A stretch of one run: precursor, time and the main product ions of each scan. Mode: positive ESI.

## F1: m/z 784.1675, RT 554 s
mz,intensity
184.0768,4
223.0675,5
224.0609,3
225.0633,3
283.0495,3
285.0116,4
299.0636,5
300.0623,4
302.0643,3
355.0738,6
356.0709,4
357.0656,10
358.0678,6
360.0245,5
373.0834,5
430.0882,5
431.0883,4
784.1664,100

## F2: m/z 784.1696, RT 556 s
mz,intensity
184.0742,9
191.1043,8
209.0269,7
225.0569,13
283.0504,8
284.8067,8
300.0615,9
301.0602,7
336.8658,7
347.2966,7
357.0639,18
358.0709,11
383.3119,7
430.0842,8
563.4934,8
599.5108,7
601.5051,12
784.1640,100

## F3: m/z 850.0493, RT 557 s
mz,intensity
223.0668,8
285.0120,12
299.0607,16
301.0368,6
341.0138,9
344.9736,6
355.0728,33
356.0660,10
357.0480,11
359.0304,29
360.0334,10
400.9813,6
415.0367,18
418.9957,7
475.0078,7
563.0912,5
807.9976,100
809.0042,11

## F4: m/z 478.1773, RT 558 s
mz,intensity
177.1225,10
221.0791,11
223.0669,28
225.0402,53
239.0982,17
240.0987,20
245.0209,10
267.0015,19
268.9763,10
281.0508,17
283.0480,11
285.0117,10
286.9995,10
299.0604,100
300.0720,12
309.0999,10
355.0796,19
364.9996,11

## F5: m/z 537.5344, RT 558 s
mz,intensity
271.1662,2
272.2834,4
281.3019,15
282.2789,100
283.2825,16
286.8147,4
299.0630,4
299.3007,3
300.3037,3
303.0219,3
310.3086,3
335.2518,4
353.8369,2
355.0678,3
389.1649,5
424.7077,2
478.5326,4
535.3508,2

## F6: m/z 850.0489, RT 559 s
mz,intensity
285.0058,7
341.0175,5
355.0713,12
359.0277,10
373.1154,4
419.9972,4
429.0967,6
479.4024,4
501.1729,4
548.4091,3
551.5314,4
675.9697,8
807.9144,4
808.0026,100
808.9969,13
828.4370,3
846.5420,4
847.0977,4

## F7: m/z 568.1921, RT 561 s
mz,intensity
223.0634,35
225.0462,22
237.0801,77
238.0792,11
239.0731,9
266.9984,12
281.0516,29
282.0516,15
285.0098,35
299.0615,100
300.0612,21
301.0582,19
303.0237,10
344.9771,13
355.0703,50
356.0730,22
359.0311,15
415.0359,9

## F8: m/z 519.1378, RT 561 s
mz,intensity
207.0310,20
225.0402,14
239.0972,17
266.9948,8
281.0546,28
284.0238,10
299.0611,100
300.0658,28
301.0652,18
302.0658,9
326.9644,18
327.9640,12
344.9756,40
345.9863,11
359.0379,13
360.0272,9
516.5118,9
517.3395,9

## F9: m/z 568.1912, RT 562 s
mz,intensity
223.0640,33
225.0422,40
237.0787,85
238.0793,17
266.9970,9
281.0518,21
282.0511,10
285.0076,36
286.0078,9
299.0610,100
300.0629,29
301.0611,10
303.0210,15
341.0161,10
344.9739,15
355.0693,56
356.0705,19
359.0284,16

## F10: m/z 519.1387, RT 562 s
mz,intensity
224.0605,11
225.0421,12
239.0924,20
266.9991,9
281.0479,34
283.0372,11
299.0621,100
300.0657,21
302.0653,9
344.9733,14
345.9819,10
355.0735,12
359.0212,13
360.3188,8
402.9893,8
481.4196,8
486.3606,11
516.5143,13

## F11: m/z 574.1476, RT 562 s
mz,intensity
225.0576,21
237.0748,30
239.8513,14
240.0717,19
241.0653,15
241.0978,13
270.0061,15
283.1873,15
284.0503,18
301.1707,19
302.0610,44
305.0918,15
305.2120,14
357.0669,31
359.0722,16
360.0726,17
368.8959,16
574.1469,100

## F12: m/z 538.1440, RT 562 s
mz,intensity
223.0627,13
225.0437,21
227.0229,15
281.0494,22
281.2989,10
282.2792,100
283.2884,19
285.0256,5
299.0615,57
299.3060,13
300.0610,21
310.3095,5
318.2835,5
326.9666,9
344.9770,10
359.0292,5
400.9781,13
419.0020,5

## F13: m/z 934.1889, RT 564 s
mz,intensity
221.0777,15
237.0793,19
240.0936,13
287.0045,19
299.0540,11
313.8912,13
343.0250,14
355.0665,20
357.0717,20
370.9598,11
401.9871,18
419.0014,13
420.9821,11
477.9985,17
504.3294,11
600.1230,11
656.2285,12
934.1829,100

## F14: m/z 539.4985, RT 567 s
mz,intensity
199.1313,11
215.1575,17
225.0456,9
261.2150,10
281.3011,15
282.2772,100
283.2796,24
285.2912,14
299.0667,14
299.2794,10
299.3029,25
300.3169,9
355.0747,12
371.1557,11
462.3996,12
478.5000,23
520.5125,14
536.2944,10

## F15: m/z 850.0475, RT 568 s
mz,intensity
223.0638,7
285.0083,5
297.0815,4
299.0639,8
300.0596,3
303.0258,3
355.0697,28
356.0691,8
359.0253,7
371.1151,4
372.1080,4
373.0773,4
430.1028,4
660.5480,3
675.9980,5
766.0029,3
808.0016,100
809.0027,25

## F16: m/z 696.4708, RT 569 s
mz,intensity
231.9798,78
233.1674,66
247.1361,44
284.8067,54
342.7716,63
359.2002,49
379.1757,54
429.2391,41
448.2117,48
496.3696,51
523.4741,43
597.4946,76
599.5112,62
693.1521,43
693.4932,73
694.1590,100
694.4555,47
694.6782,73

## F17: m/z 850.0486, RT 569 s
mz,intensity
208.1435,3
217.1195,3
223.0628,3
226.9951,2
265.1443,3
285.0099,3
299.0615,6
337.1014,3
341.0141,2
355.0706,14
373.0789,3
388.1521,2
429.0902,4
523.9579,3
635.6208,3
675.9880,4
808.0014,100
809.0090,14

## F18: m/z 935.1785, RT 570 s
mz,intensity
207.0324,7
223.0625,6
273.1748,7
299.0818,12
355.0626,8
356.0661,7
357.0608,10
377.0816,9
415.0333,10
506.0714,5
597.4120,7
603.5317,13
619.5121,7
801.5724,6
931.7005,11
933.1873,94
933.2817,6
935.1848,100

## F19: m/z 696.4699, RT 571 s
mz,intensity
200.1212,10
217.1903,8
254.8215,9
259.2026,9
263.2689,8
291.2133,8
301.2430,8
383.1149,9
385.2305,9
391.9567,8
500.3976,8
535.4747,10
579.4655,8
599.5060,10
652.1880,8
693.1216,68
694.1133,100
694.6702,9

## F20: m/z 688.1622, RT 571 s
mz,intensity
223.0604,26
299.0552,76
341.0176,24
344.9746,40
355.0698,57
357.0717,29
359.0353,46
400.9837,100
415.0380,61
416.0462,25
418.9942,73
419.9946,35
420.9896,46
460.9632,22
475.0008,27
490.0616,22
549.0254,27
685.4612,24

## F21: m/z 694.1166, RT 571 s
mz,intensity
282.2777,9
317.2799,11
359.0624,9
402.9943,13
403.9849,10
417.2491,12
421.9965,13
463.9539,9
469.3767,10
510.0693,10
553.3909,9
564.5121,10
617.3817,11
636.1498,10
643.6082,9
691.4563,10
692.5189,10
694.1165,100

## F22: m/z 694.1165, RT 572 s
mz,intensity
209.1734,20
223.0689,26
233.9665,25
263.0611,23
278.2191,31
336.0068,20
343.0215,27
397.0323,25
411.3607,23
423.0112,22
546.3811,20
552.5026,22
576.4936,20
597.4798,26
598.5022,34
691.4739,40
692.5035,46
694.1146,100

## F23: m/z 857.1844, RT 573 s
mz,intensity
223.0631,9
226.0490,8
266.9942,5
283.0521,5
285.0101,10
299.0633,17
301.0606,8
355.0669,10
356.0750,12
357.0717,22
359.0336,8
359.2969,5
371.1000,12
374.0934,8
443.2749,5
469.0769,5
685.4420,5
857.1889,100

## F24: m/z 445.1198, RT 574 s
mz,intensity
207.0318,10
223.0596,8
225.0437,56
226.0453,10
227.0220,14
228.0217,5
281.0522,10
285.0099,10
299.0634,11
324.9880,34
325.9847,6
341.0193,44
342.0161,19
342.9976,38
343.9972,11
359.0285,100
360.0296,35
361.0264,18

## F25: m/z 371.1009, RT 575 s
mz,intensity
207.0431,9
212.0815,8
220.9588,7
225.0415,31
249.0083,6
266.9973,30
268.9812,33
269.9735,10
270.9851,13
281.0527,25
283.0227,11
284.0263,8
285.0099,100
286.0054,22
287.0125,16
299.0618,54
303.0239,12
356.0721,6

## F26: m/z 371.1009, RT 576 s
mz,intensity
223.0263,8
267.0034,32
267.9967,17
268.9814,23
269.9755,13
270.9712,12
277.1418,9
281.0494,25
283.0340,11
284.0265,13
285.0126,100
286.0139,22
287.0103,9
299.0619,44
300.0642,13
303.0227,11
326.9954,10
344.0172,9

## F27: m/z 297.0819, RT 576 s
mz,intensity
225.0432,17
227.0184,9
228.0234,9
233.8977,10
244.1471,7
248.9878,12
250.9641,7
254.2856,9
265.0141,11
266.0202,13
267.0005,51
267.9972,23
270.9479,7
281.0532,44
283.0319,100
284.0307,30
285.0139,12
286.0307,9

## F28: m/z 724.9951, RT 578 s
mz,intensity
221.1490,66
231.1561,80
257.0382,86
271.2483,69
291.2144,97
299.9066,66
328.9523,81
397.3785,100
458.2948,65
465.3578,71
485.9993,92
499.0668,76
511.3481,84
523.4581,66
627.5289,73
686.4304,96
706.5712,76
723.1642,66

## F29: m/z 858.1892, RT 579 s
mz,intensity
223.0637,14
224.0625,6
225.0428,8
285.0060,7
299.0618,21
300.0657,6
301.0579,6
343.0196,6
355.0685,17
356.0736,7
357.0648,21
358.0627,12
359.0298,6
361.0271,6
362.0236,5
431.0918,7
432.0906,11
858.1852,100

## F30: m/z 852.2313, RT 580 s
mz,intensity
223.0623,39
224.0645,10
225.0440,10
226.0445,8
281.0510,11
285.0108,10
297.0836,9
299.0619,45
300.0610,15
301.0598,10
355.0698,100
356.0699,30
357.0683,16
359.0289,35
371.1035,14
429.0878,38
430.0902,20
808.0017,35

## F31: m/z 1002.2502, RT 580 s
mz,intensity
299.0598,34
300.0632,17
341.0202,20
355.0679,100
357.0681,22
359.0269,23
360.0296,16
371.0999,34
415.0499,26
429.0849,25
430.0853,29
475.0078,24
476.0053,22
477.0032,14
489.0546,31
490.0576,14
549.0211,15
563.0773,28

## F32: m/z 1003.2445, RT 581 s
mz,intensity
223.0626,34
225.0397,32
299.0646,31
355.0700,100
356.0709,47
357.0715,34
359.0322,19
371.0982,35
372.1037,21
373.0880,19
415.0349,32
418.9962,25
429.0883,29
430.0960,22
474.9997,24
489.0616,33
491.0555,32
505.0900,22

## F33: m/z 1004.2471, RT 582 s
mz,intensity
223.0602,14
239.0941,20
281.0548,17
299.0601,38
355.0699,100
356.0702,27
357.0677,23
359.0300,17
371.1033,23
415.0419,40
419.9939,13
429.0953,32
430.0936,13
474.9998,29
489.0606,34
490.0629,23
534.9708,12
563.0781,20

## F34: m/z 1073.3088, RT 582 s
mz,intensity
223.0611,26
285.0114,20
299.0684,30
300.0658,23
341.0161,21
355.0685,100
356.0705,59
357.0727,22
359.0273,51
360.0271,29
371.1012,66
372.1033,26
373.1045,26
429.0865,63
430.0976,19
431.1021,19
445.1169,36
902.7273,20

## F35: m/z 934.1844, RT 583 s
mz,intensity
222.0817,6
297.0816,7
299.0579,9
346.9761,8
355.0731,21
357.0677,10
415.0391,21
418.0329,14
420.9913,12
434.0578,6
565.0602,8
601.5314,7
603.5549,6
604.5510,6
605.5505,6
809.6114,6
931.7059,9
934.1846,100

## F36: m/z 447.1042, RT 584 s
mz,intensity
191.0129,10
207.0306,10
208.0339,12
223.0634,9
223.0895,10
225.0439,100
227.0206,21
227.0437,20
228.0204,12
230.0119,10
324.9901,9
327.9891,10
341.0192,39
342.0239,10
343.0049,21
359.0239,58
360.0255,23
444.3570,15

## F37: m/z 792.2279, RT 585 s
mz,intensity
185.0797,13
208.0356,9
223.0644,10
227.0477,9
281.0501,20
299.0576,27
341.0235,13
355.0694,100
356.0734,43
357.0727,16
358.7418,10
359.0303,13
371.0943,15
374.0900,10
429.0829,23
605.5496,9
789.5114,15
789.6729,12

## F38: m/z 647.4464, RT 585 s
mz,intensity
181.0909,22
191.0684,11
192.9058,10
236.2103,10
289.0078,13
353.1337,8
440.3841,8
465.3160,10
467.3665,13
475.1577,8
475.3411,19
476.3412,13
489.3571,30
495.8414,8
549.4799,19
551.4866,8
610.1021,11
647.4500,100

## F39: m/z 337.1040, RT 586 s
mz,intensity
194.0843,23
214.2100,15
219.2022,24
256.2646,100
278.1358,15
279.1527,13
303.3101,23

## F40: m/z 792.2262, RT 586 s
mz,intensity
191.0124,12
223.0682,18
237.0790,22
268.9735,20
299.0651,32
300.0598,11
341.0211,15
355.0697,100
356.0708,55
357.0699,34
359.0262,18
360.0310,20
371.0997,19
373.0715,16
373.0908,14
430.0957,19
493.3876,11
617.3073,11

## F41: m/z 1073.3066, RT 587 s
mz,intensity
281.0514,16
299.0617,50
300.0629,12
341.0187,16
355.0689,100
356.0697,41
357.0653,26
359.0267,52
360.0273,11
371.1024,72
372.1015,33
373.0933,21
415.0367,12
429.0871,62
430.0885,22
431.0847,15
445.1222,23
446.1148,12

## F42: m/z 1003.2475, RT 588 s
mz,intensity
223.0635,19
281.0509,36
299.0614,45
300.0644,30
355.0716,100
356.0694,55
357.0664,66
359.0318,19
360.0315,26
371.1014,47
415.0384,19
417.0403,27
418.9951,25
429.0876,23
475.0001,26
489.0556,36
490.0490,19
1003.2386,21

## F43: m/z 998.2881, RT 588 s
mz,intensity
221.0802,17
223.0611,36
237.0780,17
239.0916,24
281.0475,16
299.0650,22
341.0143,16
355.0672,100
356.0750,32
357.0631,23
359.0301,33
360.0221,25
361.0210,23
371.0998,70
429.0823,42
430.0860,29
431.0873,29
445.1166,16

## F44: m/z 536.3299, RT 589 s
mz,intensity
214.9869,8
224.0619,7
239.0930,8
246.1870,7
253.0427,46
254.0417,8
282.2789,42
299.2938,7
309.1042,100
310.1020,9
313.1820,8
328.1100,7
338.3369,7
365.1675,40
366.1676,18
465.2632,10
478.4990,18
499.2697,7

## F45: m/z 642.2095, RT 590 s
mz,intensity
223.0640,17
225.0435,23
237.0796,83
238.0807,13
266.9994,13
281.0517,12
285.0100,48
287.0079,8
299.0608,49
300.0618,11
301.0626,12
341.0180,21
355.0696,100
356.0699,39
357.0685,15
359.0291,28
361.0256,9
373.0830,12

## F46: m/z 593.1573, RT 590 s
mz,intensity
226.0484,16
239.0954,30
240.0989,20
266.9967,50
269.9757,21
281.0490,26
285.0093,84
286.0137,18
299.0605,100
303.0219,53
345.9765,14
355.0692,89
355.1122,15
356.0688,17
357.0687,23
400.9890,17
402.9651,16
418.9984,13

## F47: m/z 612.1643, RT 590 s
mz,intensity
221.0833,10
223.0617,14
224.0626,9
225.0439,41
227.0239,11
239.0972,33
266.9995,19
281.0481,16
282.0500,9
285.0063,42
286.0132,24
289.0092,9
299.0602,68
300.0662,30
303.0236,20
355.0698,100
356.0751,30
357.0673,15

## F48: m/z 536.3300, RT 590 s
mz,intensity
205.1995,12
223.0681,20
225.0414,56
229.0277,9
253.0400,24
254.0519,16
282.2791,100
283.2838,13
285.0094,15
291.8922,12
299.0561,14
307.0681,9
309.1036,30
310.1188,9
365.1653,46
402.9451,9
464.7903,9
501.2812,10

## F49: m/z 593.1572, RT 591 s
mz,intensity
225.0412,16
239.0987,34
266.9991,53
268.9847,14
281.0485,18
285.0104,100
286.0107,16
299.0616,98
300.0630,26
303.0192,45
344.9745,30
355.0699,75
356.0645,24
373.0776,14
400.9832,21
401.9865,13
418.9959,23
419.9938,13

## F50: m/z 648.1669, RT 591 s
mz,intensity
237.0807,36
238.0822,20
239.0764,35
283.0491,16
285.0066,21
287.0060,27
299.0608,19
300.0623,16
301.0599,35
355.0662,23
356.0737,21
357.0671,62
358.0694,49
359.0656,16
360.0272,14
361.0280,17
362.0238,19
648.1655,100

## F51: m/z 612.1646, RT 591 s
mz,intensity
223.0636,29
224.0635,8
225.0426,45
226.0428,8
227.0214,8
239.0969,14
266.9983,20
281.0490,22
282.0521,8
285.0103,38
286.0121,12
299.0627,87
300.0635,18
301.0562,9
303.0207,13
355.0699,100
356.0705,30
357.0721,14

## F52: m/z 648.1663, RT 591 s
mz,intensity
225.0443,15
237.0801,39
238.0791,30
239.0801,42
268.9933,17
287.0068,27
299.0624,17
301.0558,28
343.0191,14
355.0654,18
356.0721,37
357.0666,68
358.0662,35
359.0670,18
360.0262,19
361.0255,34
362.0279,25
648.1635,100

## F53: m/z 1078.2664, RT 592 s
mz,intensity
299.0651,31
300.0670,22
355.0702,100
356.0712,49
357.0709,75
358.0710,21
359.0268,53
360.0314,28
371.1056,33
372.1044,22
373.0963,19
415.0297,24
429.0882,53
430.0880,20
431.0893,47
445.1186,19
447.1232,19
1078.2600,33

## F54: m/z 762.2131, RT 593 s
mz,intensity
223.0624,24
281.0493,35
285.0097,28
299.0618,61
341.0149,26
355.0708,100
356.0695,28
357.0610,42
359.0300,51
360.0248,18
371.1041,18
400.9829,17
415.0296,22
416.0407,16
419.0014,16
419.0421,18
429.0924,30
489.0488,17

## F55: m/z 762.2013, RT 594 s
mz,intensity
223.0633,17
225.0415,20
239.0930,18
285.0104,17
299.0595,60
341.0226,16
344.9760,19
355.0702,100
356.0683,39
359.0279,23
371.1022,17
400.9855,43
415.0377,15
416.0340,16
418.9982,23
430.0968,16
475.0035,15
489.0471,15

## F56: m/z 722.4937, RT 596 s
mz,intensity
215.1663,13
367.3243,12
405.1529,18
439.2097,20
495.2648,88
496.2689,19
551.3281,100
552.3339,36
553.2340,13
553.3362,16
607.3911,95
608.3904,38
609.4196,15
640.4150,14
685.4404,14
719.4993,14
719.5253,18
720.5259,13

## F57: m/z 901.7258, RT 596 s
mz,intensity
183.1378,18
225.0413,19
247.8337,21
261.2160,21
279.2304,27
507.4077,19
599.5110,36
600.5024,49
602.5244,21
603.5339,63
604.5459,32
616.5211,35
617.5155,47
618.5259,26
621.5053,35
898.7319,26
899.7683,21
901.7347,100

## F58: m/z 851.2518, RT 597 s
mz,intensity
225.0428,8
239.0935,10
269.9906,5
285.0065,8
299.0579,10
300.0666,6
301.0643,8
341.0143,9
355.0708,26
356.0705,12
359.0260,16
360.0323,4
371.1022,10
373.0983,5
415.0404,5
429.0812,5
807.9998,100
809.0092,22

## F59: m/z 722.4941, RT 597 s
mz,intensity
274.1939,9
288.9733,10
383.1354,9
495.2633,100
496.2670,36
522.3431,10
551.3260,95
552.3283,48
604.5314,9
607.3940,49
608.3979,68
609.3972,11
663.4530,33
664.4553,16
665.4744,9
685.4257,16
719.4948,31
720.5214,29

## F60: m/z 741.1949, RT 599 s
mz,intensity
225.0416,14
239.0938,22
281.0520,23
282.0520,6
285.0063,15
299.0613,100
300.0641,21
301.0583,15
326.9673,6
341.0180,15
344.9771,19
355.0692,14
356.0689,7
359.0273,65
360.0277,18
361.0253,7
415.0355,25
416.0355,11

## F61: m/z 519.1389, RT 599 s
mz,intensity
207.0354,6
208.0285,5
223.0609,8
225.0412,19
239.0962,9
265.0223,5
281.0475,22
282.0476,7
283.0263,12
299.0636,100
300.0610,22
301.0627,12
326.9732,11
327.9622,8
344.9742,28
345.9839,8
359.0308,11
415.0298,6

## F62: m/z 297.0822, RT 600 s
mz,intensity
207.0314,6
225.0427,19
226.0459,5
227.0444,6
248.9899,12
249.9911,4
250.9601,3
265.0190,40
266.0166,14
266.9977,68
267.9988,15
268.9669,4
268.9979,9
281.0524,43
282.0518,13
283.0308,100
284.0300,47
285.0263,16

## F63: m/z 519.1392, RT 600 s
mz,intensity
225.0417,20
239.0977,16
265.0256,5
267.0182,4
281.0504,27
282.0547,6
283.0330,16
299.0609,100
300.0612,26
301.0585,12
326.9666,8
341.0195,5
344.9743,34
345.9763,8
346.9729,4
359.0277,8
360.0267,6
415.0330,5

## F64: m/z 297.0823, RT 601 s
mz,intensity
192.9829,8
207.0343,6
209.0084,5
225.0426,22
226.0411,7
227.0257,11
248.9860,18
265.0207,33
266.0246,12
267.0001,58
268.0022,20
268.9949,14
270.0129,5
281.0498,62
282.0510,20
283.0290,100
284.0320,27
285.0252,37

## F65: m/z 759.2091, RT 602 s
mz,intensity
223.0643,17
225.0415,34
239.0950,23
281.0490,24
285.0132,18
299.0612,82
300.0674,34
341.0182,36
344.9766,17
355.0706,100
356.0746,18
357.0699,12
359.0263,52
360.0271,16
361.0245,13
415.0327,37
429.0851,20
445.1235,13

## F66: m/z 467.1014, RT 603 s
mz,intensity
189.0145,4
223.0571,4
225.0440,11
226.0473,6
227.0431,4
268.0054,5
271.2488,5
299.0592,6
301.0573,6
342.0237,4
343.0132,14
344.0171,9
345.0191,5
360.0296,24
361.0290,21
362.0259,7
364.0234,4
467.1033,100

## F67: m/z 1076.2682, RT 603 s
mz,intensity
297.0786,14
299.0612,42
355.0691,100
356.0742,31
357.0626,20
359.0299,19
371.0990,22
415.0336,22
419.0070,20
429.0892,33
475.0090,29
489.0544,24
549.0154,19
563.0808,41
564.0780,18
565.0775,12
579.1041,12
637.1040,14

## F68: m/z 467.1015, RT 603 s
mz,intensity
184.9771,3
207.0241,3
225.0440,9
227.0379,6
283.0477,5
285.0124,3
299.0576,4
342.0124,3
343.0147,8
343.1032,4
344.0142,8
344.9983,8
359.0284,7
360.0261,7
361.0221,15
362.0308,9
363.0253,5
467.1003,100

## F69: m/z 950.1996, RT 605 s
mz,intensity
225.0432,26
237.0828,74
239.0931,32
349.2320,21
355.0748,73
356.0682,47
359.0290,100
400.9829,24
415.0360,83
418.9991,26
475.0009,23
489.0507,28
491.0529,59
549.0195,23
603.5233,26
615.4807,23
669.5106,22
947.7044,21

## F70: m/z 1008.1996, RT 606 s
mz,intensity
223.0592,15
239.0949,14
299.0585,23
341.0191,18
355.0752,30
358.0462,26
359.0293,17
360.0293,27
361.0236,16
401.9809,17
415.0378,18
416.0376,17
417.0447,25
419.0260,16
431.0880,13
433.0685,20
433.2300,18
1008.2029,100

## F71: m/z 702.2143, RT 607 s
mz,intensity
207.0342,20
223.0655,41
224.0585,41
225.0409,47
226.0514,26
281.0493,59
285.0050,36
299.0589,70
301.0554,29
341.0128,21
355.0704,100
356.0750,55
357.0659,21
359.0260,61
360.0312,37
361.0440,22
373.0783,22
429.0882,31

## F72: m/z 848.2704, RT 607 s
mz,intensity
224.0616,8
225.0421,8
239.0924,9
281.0503,15
285.0053,26
297.0857,9
299.0615,33
341.0184,10
355.0697,73
356.0693,25
357.0668,18
359.0321,25
371.0969,22
372.0966,11
429.0879,23
430.0886,9
808.0037,100
809.0048,17

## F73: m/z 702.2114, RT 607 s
mz,intensity
251.2459,21
281.0496,34
283.0508,15
299.0581,63
301.0643,18
303.0226,21
341.0249,28
343.0058,14
355.0739,100
356.0545,14
356.0815,24
357.0684,15
359.0266,61
360.0274,17
408.9441,21
426.9537,16
430.0972,16
589.5166,15

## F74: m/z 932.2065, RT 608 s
mz,intensity
223.0621,17
224.0664,8
299.0625,18
301.0571,9
355.0691,50
356.0696,30
357.0682,43
358.0697,16
359.0284,12
360.0270,9
361.0231,14
371.1021,7
373.0984,8
429.0888,14
430.0871,14
431.0905,19
432.0874,10
932.2035,100

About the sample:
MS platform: maXis
Run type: blank
Method: C18 reversed phase, ESI, maXis Q-TOF
Project: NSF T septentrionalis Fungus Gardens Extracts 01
